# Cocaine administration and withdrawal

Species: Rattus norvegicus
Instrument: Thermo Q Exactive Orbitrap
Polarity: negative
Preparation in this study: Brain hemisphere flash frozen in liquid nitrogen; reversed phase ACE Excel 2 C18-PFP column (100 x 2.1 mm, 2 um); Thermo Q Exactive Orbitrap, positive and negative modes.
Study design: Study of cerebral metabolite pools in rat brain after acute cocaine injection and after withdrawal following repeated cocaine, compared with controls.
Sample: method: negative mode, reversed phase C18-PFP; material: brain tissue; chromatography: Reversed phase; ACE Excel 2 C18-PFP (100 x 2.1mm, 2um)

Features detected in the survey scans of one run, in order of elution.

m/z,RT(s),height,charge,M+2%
627.5,337,8.8e3,-,-
369.3,337,8.6e3,-,-
347.4,338,2.7e4,-,-
225.2,338,2.2e4,-,-
700.6,338,1.9e4,-,-
241.3,338,1.4e4,-,-
431.4,338,1.2e4,-,-
895.1,338,4.8e4,-,-
849.3,338,4.7e4,1,-
901.3,338,3.8e4,-,-
692.2,338,3.1e4,-,-
863.5,338,3.1e4,-,-
959.9,338,2.6e4,-,-
898.1,338,2.5e4,-,-
858.6,338,2.4e4,-,-
447.5,338,1.8e4,-,-
854.5,338,1.4e4,-,-
771.5,338,1.0e4,-,-
145.0,338,9.2e3,-,-
267.3,338,5.6e3,-,-
640.6,338,1.7e4,-,-
926.5,338,1.7e4,-,-
805.5,338,1.4e4,-,-
509.5,338,1.1e4,-,-
845.6,338,9.4e3,-,-
668.0,338,8.3e3,-,-
169.2,338,7.8e3,-,-
879.7,338,6.2e3,-,-
951.2,338,5.5e3,-,-
348.8,339,5.2e4,-,-
502.4,339,5.1e4,1,-
846.6,339,4.6e4,-,-
473.3,339,1.9e4,-,-
924.6,339,1.8e4,-,-
585.3,339,1.4e4,-,-
705.3,339,1.1e4,-,-
524.5,339,5.9e3,-,-
733.6,339,5.5e3,-,-
900.4,339,3.2e4,-,-
658.8,339,3.1e4,-,-
